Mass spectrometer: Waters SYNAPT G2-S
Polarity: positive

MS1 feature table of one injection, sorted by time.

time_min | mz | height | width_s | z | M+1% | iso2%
11.11 | 281.251 | 2.0e2 | 2 | - | - | -
11.12 | 385.245 | 2.6e2 | 6 | - | - | -
11.12 | 335.225 | 1.8e2 | 3 | - | - | -
11.13 | 327.242 | 5.2e2 | 2 | - | - | -
11.13 | 1050.327 | 2.9e2 | 5 | - | - | -
11.13 | 837.559 | 3.2e2 | 7 | - | - | -
11.13 | 497.358 | 2.8e2 | 3 | - | - | -
11.14 | 1032.371 | 2.8e2 | 2 | - | - | -
11.14 | 490.175 | 2.8e2 | 4 | - | - | -
11.14 | 628.514 | 2.3e2 | 3 | - | - | -
11.14 | 83.000 | 1.7e2 | 2 | - | - | -
11.14 | 615.543 | 1.5e2 | 2 | - | - | -
11.14 | 517.699 | 3.3e2 | 3 | - | - | -
11.14 | 523.269 | 3.1e2 | 4 | - | - | -
11.14 | 771.529 | 2.7e2 | 15 | - | - | -
11.14 | 583.336 | 2.0e2 | 7 | - | - | -
11.14 | 566.745 | 4.0e2 | 12 | - | - | -
11.14 | 1028.348 | 3.8e2 | 2 | - | - | -
11.14 | 321.247 | 3.4e2 | 15 | - | - | -
11.14 | 103.078 | 3.4e2 | 9 | - | - | -
11.14 | 227.206 | 2.3e2 | 8 | - | - | -
11.14 | 1050.346 | 1.9e2 | 2 | - | - | -
11.15 | 1028.367 | 3.2e2 | 2 | - | - | -
11.15 | 339.235 | 1.7e2 | 2 | - | - | -
11.15 | 329.260 | 5.1e2 | 2 | - | - | -
11.15 | 834.548 | 4.7e2 | 4 | - | - | -
11.15 | 685.518 | 4.6e2 | 11 | - | - | -
11.15 | 365.112 | 2.8e2 | 9 | - | - | -
11.15 | 150.116 | 2.7e2 | 23 | - | - | -
11.15 | 1007.388 | 4.9e2 | 2 | - | - | -
11.15 | 541.281 | 4.8e2 | 3 | 1 | 45 | -
11.15 | 427.299 | 3.5e2 | 7 | - | - | -
11.15 | 325.216 | 3.4e2 | 1 | - | - | -
11.15 | 342.315 | 3.3e2 | 4 | - | - | -
11.15 | 567.330 | 3.2e2 | 6 | - | - | -
11.15 | 834.535 | 3.0e2 | 2 | - | - | -
11.15 | 1007.355 | 2.4e2 | 2 | - | - | -
11.15 | 417.346 | 1.8e2 | 2 | - | - | -
11.15 | 413.278 | 1.4e2 | 2 | - | - | -
11.16 | 933.555 | 4.4e2 | 2 | - | - | -
11.17 | 932.553 | 4.5e2 | 2 | - | - | -
11.17 | 427.307 | 5.6e2 | 5 | 1 | 35 | -
11.17 | 814.579 | 4.4e2 | 3 | - | - | -
11.17 | 887.565 | 3.0e2 | 3 | - | - | -
11.17 | 1034.402 | 4.2e2 | 17 | 1 | 71 | -
11.17 | 359.249 | 3.8e2 | 7 | - | - | -
11.17 | 885.553 | 3.1e2 | 6 | - | - | -
11.17 | 230.253 | 3.0e2 | 13 | - | - | -
11.17 | 421.301 | 2.5e2 | 1 | - | - | -
11.17 | 790.125 | 2.5e2 | 5 | - | - | -
11.18 | 814.568 | 4.3e2 | 10 | - | - | -
11.18 | 308.214 | 3.9e2 | 9 | - | - | -
11.18 | 337.115 | 3.6e2 | 2 | - | - | -
11.18 | 245.234 | 2.9e2 | 5 | - | - | -
11.18 | 59.062 | 2.6e2 | 7 | - | - | -
11.18 | 1020.385 | 1.8e2 | 2 | - | - | -
11.18 | 790.115 | 3.9e2 | 1 | - | - | -
11.18 | 688.168 | 2.1e2 | 6 | - | - | -
11.18 | 325.223 | 1.9e2 | 4 | - | - | -
11.19 | 285.295 | 4.6e2 | 10 | - | - | -
11.19 | 859.550 | 2.7e2 | 4 | - | - | -
11.19 | 150.116 | 1.5e2 | 8 | - | - | -
11.19 | 604.415 | 2.6e2 | 5 | - | - | -
11.19 | 124.968 | 2.1e2 | 7 | - | - | -
11.19 | 1029.356 | 1.8e2 | 3 | - | - | -
11.19 | 527.687 | 1.7e2 | 3 | - | - | -
11.20 | 575.512 | 3.1e2 | 6 | 1 | 60 | -
11.20 | 341.100 | 2.7e2 | 4 | - | - | -
11.20 | 931.530 | 2.6e2 | 7 | - | - | -
11.20 | 511.197 | 1.4e2 | 6 | - | - | -
11.22 | 111.095 | 5.2e2 | 7 | - | - | -
11.22 | 339.237 | 3.5e2 | 4 | - | - | -
11.22 | 330.261 | 2.9e2 | 9 | - | - | -
11.22 | 852.197 | 2.8e2 | 7 | - | - | -
11.22 | 183.197 | 2.2e2 | 6 | - | - | -
11.23 | 815.575 | 2.0e2 | 4 | - | - | -
11.25 | 1032.379 | 3.1e2 | 19 | - | - | -
11.25 | 385.243 | 2.9e2 | 6 | - | - | -
11.25 | 164.131 | 1.8e2 | 7 | - | - | -
11.26 | 410.034 | 2.3e2 | 4 | - | - | -
11.26 | 886.571 | 2.0e2 | 8 | - | - | -
11.26 | 105.035 | 4.8e2 | 4 | - | - | -
11.26 | 978.342 | 3.3e2 | 7 | - | - | -
11.26 | 321.248 | 2.9e2 | 4 | - | - | -
11.26 | 835.552 | 2.3e2 | 8 | - | - | -
11.27 | 149.027 | 4.0e2 | 10 | - | - | -
11.27 | 411.291 | 2.6e2 | 10 | - | - | -
11.27 | 839.574 | 2.5e2 | 4 | - | - | -
11.27 | 285.340 | 2.1e2 | 3 | - | - | -
11.27 | 83.000 | 1.6e2 | 4 | - | - | -
11.27 | 259.260 | 3.5e2 | 8 | - | - | -
11.27 | 789.559 | 2.9e2 | 9 | - | - | -
11.28 | 888.576 | 4.5e2 | 6 | - | - | -
11.28 | 345.252 | 3.1e2 | 3 | - | - | -
11.28 | 860.554 | 1.8e2 | 7 | - | - | -
11.29 | 365.112 | 2.8e2 | 6 | - | - | -
11.29 | 659.518 | 2.8e2 | 17 | - | - | -
11.30 | 385.075 | 4.9e2 | 3 | - | - | -
11.30 | 369.249 | 4.5e2 | 4 | - | - | -
11.30 | 319.233 | 3.9e2 | 6 | - | - | -
11.30 | 451.313 | 3.1e2 | 4 | - | - | -
11.30 | 583.339 | 3.0e2 | 4 | - | - | -
11.30 | 343.237 | 3.0e2 | 9 | - | - | -
11.30 | 355.293 | 3.0e2 | 10 | - | - | -
11.30 | 523.271 | 5.2e2 | 3 | - | - | -
11.30 | 241.239 | 3.5e2 | 2 | - | - | -
11.30 | 627.511 | 3.0e2 | 13 | - | - | -
11.30 | 601.530 | 3.0e2 | 9 | - | - | -
11.30 | 337.115 | 2.8e2 | 3 | - | - | -
11.30 | 236.173 | 2.2e2 | 2 | - | - | -
11.30 | 339.232 | 2.2e2 | 8 | - | - | -
11.30 | 1052.357 | 1.8e2 | 7 | - | - | -
11.30 | 858.535 | 1.7e2 | 2 | - | - | -
11.30 | 383.255 | 1.3e2 | 2 | - | - | -
11.31 | 489.672 | 3.3e2 | 2 | - | - | -
11.31 | 397.294 | 2.8e2 | 4 | - | - | -
11.31 | 552.517 | 2.0e2 | 4 | - | - | -
11.31 | 1034.411 | 3.6e2 | 8 | - | - | -
11.31 | 886.575 | 2.3e2 | 2 | - | - | -
11.31 | 646.564 | 2.3e2 | 6 | - | - | -
11.32 | 139.127 | 3.5e2 | 4 | - | - | -
11.32 | 199.186 | 3.3e2 | 2 | - | - | -
11.32 | 361.282 | 2.2e2 | 2 | - | - | -
11.33 | 503.183 | 2.9e2 | 4 | - | - | -
11.33 | 766.670 | 1.9e2 | 2 | - | - | -
11.34 | 187.149 | 4.2e2 | 1 | - | - | -
11.34 | 281.253 | 2.9e2 | 8 | - | - | -
11.34 | 1008.373 | 2.7e2 | 4 | - | - | -
11.34 | 838.575 | 4.6e2 | 7 | - | - | -
11.34 | 688.175 | 3.2e2 | 3 | - | - | -
11.34 | 150.114 | 2.2e2 | 2 | - | - | -
11.34 | 669.559 | 3.3e2 | 8 | - | - | -
11.34 | 886.564 | 3.2e2 | 3 | - | - | -
11.34 | 926.549 | 2.9e2 | 1 | - | - | -
11.34 | 511.195 | 2.8e2 | 1 | - | - | -
11.34 | 606.556 | 2.4e2 | 3 | - | - | -
11.35 | 417.345 | 3.2e2 | 7 | - | - | -
11.35 | 183.116 | 2.8e2 | 3 | - | - | -
11.35 | 311.250 | 2.0e2 | 3 | - | - | -
11.35 | 244.234 | 4.8e2 | 2 | - | - | -
11.35 | 566.743 | 3.9e2 | 8 | - | - | -
11.35 | 385.244 | 3.1e2 | 4 | - | - | -
11.35 | 183.199 | 3.0e2 | 2 | - | - | -
11.35 | 652.559 | 2.8e2 | 2 | - | - | -
11.36 | 355.160 | 2.4e2 | 1 | - | - | -
11.36 | 655.571 | 1.8e2 | 2 | - | - | -
11.36 | 239.242 | 1.5e2 | 2 | - | - | -
11.36 | 684.525 | 5.4e2 | 2 | - | - | -
11.36 | 518.204 | 3.6e2 | 5 | - | - | -
11.36 | 327.238 | 3.5e2 | 2 | - | - | -
11.36 | 927.552 | 2.5e2 | 5 | - | - | -
11.36 | 124.090 | 2.4e2 | 4 | - | - | -
11.36 | 562.367 | 1.2e2 | 2 | - | - | -
11.37 | 344.307 | 2.9e2 | 5 | - | - | -
11.37 | 417.349 | 1.4e2 | 2 | - | - | -
11.37 | 228.273 | 5.5e2 | 6 | - | - | -
11.37 | 523.271 | 4.9e2 | 3 | - | - | -
11.37 | 932.555 | 4.6e2 | 14 | - | - | -
11.37 | 931.562 | 3.7e2 | 3 | - | - | -
11.37 | 124.028 | 3.6e2 | 5 | - | - | -
11.37 | 343.234 | 2.6e2 | 6 | - | - | -
11.37 | 194.122 | 3.6e2 | 11 | - | - | -
11.37 | 654.575 | 3.3e2 | 3 | - | - | -
11.37 | 927.538 | 2.3e2 | 1 | - | - | -
11.37 | 59.062 | 2.1e2 | 3 | - | - | -
11.37 | 263.243 | 1.7e2 | 4 | - | - | -
11.37 | 177.130 | 1.3e2 | 1 | - | - | -
11.38 | 330.260 | 3.7e2 | 4 | - | - | -
11.38 | 615.544 | 1.9e2 | 5 | - | - | -
11.38 | 1031.363 | 4.5e2 | 3 | - | - | -
11.38 | 771.536 | 3.9e2 | 3 | - | - | -
11.38 | 325.221 | 3.4e2 | 6 | - | - | -
11.38 | 319.231 | 3.4e2 | 4 | - | - | -
11.38 | 628.513 | 2.5e2 | 3 | - | - | -
11.38 | 499.366 | 2.4e2 | 5 | - | - | -
11.38 | 947.522 | 2.4e2 | 2 | - | - | -
11.39 | 200.205 | 3.1e2 | 10 | - | - | -
11.39 | 889.582 | 2.2e2 | 7 | - | - | -
11.39 | 641.566 | 2.1e2 | 5 | - | - | -
11.40 | 926.549 | 3.7e2 | 2 | - | - | -
11.40 | 355.161 | 1.8e2 | 3 | - | - | -
11.41 | 502.683 | 4.8e2 | 3 | - | - | -
11.41 | 265.257 | 1.5e2 | 6 | - | - | -
11.41 | 606.557 | 1.4e2 | 3 | - | - | -
11.41 | 814.557 | 4.2e2 | 8 | - | - | -
11.41 | 372.339 | 3.4e2 | 5 | - | - | -
11.41 | 198.191 | 1.7e2 | 5 | - | - | -
11.41 | 187.131 | 1.7e2 | 4 | - | - | -
11.42 | 814.576 | 4.9e2 | 5 | - | - | -
11.42 | 341.100 | 3.1e2 | 11 | - | - | -
11.42 | 913.590 | 2.6e2 | 4 | - | - | -
11.42 | 383.230 | 2.5e2 | 6 | - | - | -
11.42 | 383.341 | 2.2e2 | 5 | - | - | -
11.43 | 413.296 | 2.3e2 | 5 | - | - | -
11.43 | 496.347 | 2.1e2 | 6 | - | - | -
11.43 | 399.282 | 1.7e2 | 5 | - | - | -
11.43 | 118.068 | 1.4e2 | 4 | - | - | -
11.43 | 683.524 | 4.2e2 | 4 | - | - | -
11.43 | 435.258 | 3.5e2 | 7 | - | - | -
11.43 | 431.135 | 2.9e2 | 6 | - | - | -
